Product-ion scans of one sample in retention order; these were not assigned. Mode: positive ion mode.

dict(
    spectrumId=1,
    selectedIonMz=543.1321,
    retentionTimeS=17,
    productMz=np.array([144.0647,186.0779,200.0450,204.0877,272.0658,281.0722,362.0980,365.1060,366.1100,543.1330]),
    I=np.array([4,4,5,4,14,8,6,100,10,72])
)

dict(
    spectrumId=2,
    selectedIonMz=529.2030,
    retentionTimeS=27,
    productMz=np.array([130.0670,188.0698,332.1120,350.1255,527.1586]),
    I=np.array([6,19,4,5,100])
)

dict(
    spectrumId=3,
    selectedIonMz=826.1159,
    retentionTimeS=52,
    productMz=np.array([188.0717,205.0980,622.0288,623.0336,644.0138]),
    I=np.array([32,9,100,17,5])
)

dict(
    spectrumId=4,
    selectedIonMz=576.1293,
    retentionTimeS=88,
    productMz=np.array([192.0338,210.0448,218.0136,236.0235,254.0343,272.0424,327.1039,397.0707,415.0814,416.0837]),
    I=np.array([26,46,30,52,100,23,31,43,79,23])
)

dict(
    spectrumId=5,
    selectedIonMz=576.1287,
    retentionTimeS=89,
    productMz=np.array([192.0343,210.0443,218.0143,236.0227,254.0335,272.0443,327.1014,345.1119,397.0717,415.0804]),
    I=np.array([22,30,25,42,100,26,25,21,30,74])
)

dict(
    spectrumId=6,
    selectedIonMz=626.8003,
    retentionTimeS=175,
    productMz=np.array([175.1198,226.0805,385.2579,415.9877,477.9897,541.0052,542.0087,623.0303,624.0341,625.0380]),
    I=np.array([10,6,24,6,8,8,10,52,100,14])
)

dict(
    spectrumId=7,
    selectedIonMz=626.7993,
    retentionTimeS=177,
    productMz=np.array([477.0051,477.9959,478.9974,480.0089,541.0110,542.0052,622.0267,623.0323,624.0327,625.0410]),
    I=np.array([5,5,7,5,7,10,4,48,100,14])
)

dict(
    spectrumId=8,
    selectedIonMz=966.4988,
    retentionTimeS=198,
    productMz=np.array([336.1570,405.2098,435.2244,536.2718,706.3384,777.3788,912.4677,913.4684,948.4871,966.4965]),
    I=np.array([58,46,62,46,42,42,100,53,40,48])
)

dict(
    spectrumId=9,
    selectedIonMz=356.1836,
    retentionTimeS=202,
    productMz=np.array([86.0986,104.1085,125.0016,173.1160,184.0742,258.1063]),
    I=np.array([7,23,30,15,100,5])
)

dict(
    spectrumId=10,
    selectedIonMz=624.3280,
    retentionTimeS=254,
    productMz=np.array([477.9883,540.0062,622.0291]),
    I=np.array([4,10,100])
)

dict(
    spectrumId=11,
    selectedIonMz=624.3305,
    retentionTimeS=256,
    productMz=np.array([477.9895,540.0056,622.0289]),
    I=np.array([5,11,100])
)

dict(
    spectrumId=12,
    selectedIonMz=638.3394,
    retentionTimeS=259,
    productMz=np.array([129.1029,136.0751,187.1055,199.1850,233.1290,245.1155,261.1230,333.0641,357.1542,424.1886]),
    I=np.array([8,7,8,6,11,7,10,100,8,9])
)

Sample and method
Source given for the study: food metagenome
Acquired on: maXis
Run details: material: yogurt; extract: ethanol; method: C18 reversed-phase UHPLC, maXis Impact, positive mode
Dataset: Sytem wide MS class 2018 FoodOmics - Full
